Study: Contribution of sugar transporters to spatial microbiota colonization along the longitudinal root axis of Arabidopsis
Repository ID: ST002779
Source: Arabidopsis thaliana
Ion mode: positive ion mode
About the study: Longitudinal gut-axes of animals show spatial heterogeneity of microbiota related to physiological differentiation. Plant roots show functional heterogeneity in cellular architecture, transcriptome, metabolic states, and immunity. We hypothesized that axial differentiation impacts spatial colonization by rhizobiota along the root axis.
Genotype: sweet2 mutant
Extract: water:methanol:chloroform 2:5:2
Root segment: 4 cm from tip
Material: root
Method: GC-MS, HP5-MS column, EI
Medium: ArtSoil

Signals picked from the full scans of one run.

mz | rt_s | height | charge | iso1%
61.0 | 1023 | 1.1e4 | 1 | 8
81.1 | 1023 | 2.3e4 | - | -
243.1 | 1023 | 1.8e4 | 1 | 29
299.1 | 1025 | 1.7e4 | 1 | 30
315.1 | 1025 | 1.1e4 | 1 | 27
227.0 | 1026 | 1.5e4 | 1 | 22
414.2 | 1027 | 2.7e4 | 1 | 39
429.1 | 1037 | 5.8e4 | 1 | 41
355.1 | 1037 | 5.7e4 | 1 | 36
73.1 | 1037 | 4.6e4 | 1 | 9
221.1 | 1037 | 4.3e4 | 1 | 23
281.0 | 1037 | 3.4e4 | 1 | 28
295.1 | 1037 | 1.1e4 | 1 | 31
431.1 | 1038 | 1.8e4 | 1 | 29
341.0 | 1038 | 1.4e4 | 1 | 31
387.1 | 1075 | 1.2e4 | 1 | 38
299.1 | 1075 | 1.4e4 | 1 | 25
281.0 | 1094 | 7.3e4 | 1 | 30
221.1 | 1094 | 7.2e4 | 1 | 25
355.1 | 1094 | 6.9e4 | 1 | 35
73.1 | 1094 | 6.7e4 | 1 | 9
341.0 | 1094 | 2.3e4 | 1 | 33
295.1 | 1094 | 2.2e4 | 1 | 31
267.0 | 1094 | 1.1e4 | 1 | 24
429.1 | 1094 | 6.7e4 | 1 | 42
503.2 | 1094 | 3.4e4 | 1 | 49
504.1 | 1094 | 1.7e4 | - | -
505.2 | 1094 | 1.2e4 | 1 | 41
204.1 | 1140 | 1.7e4 | 1 | 24
221.1 | 1148 | 1.0e5 | 1 | 23
73.1 | 1148 | 8.6e4 | 1 | 9
355.1 | 1148 | 1.4e5 | 1 | 37
281.0 | 1148 | 9.7e4 | 1 | 29
429.1 | 1148 | 7.2e4 | 1 | 42
503.2 | 1148 | 3.2e4 | 1 | 53
295.1 | 1148 | 3.1e4 | 1 | 32
341.0 | 1148 | 2.6e4 | 1 | 37
267.0 | 1148 | 1.5e4 | 1 | 27
369.1 | 1148 | 1.4e4 | 1 | 35
415.1 | 1148 | 1.4e4 | 1 | 45
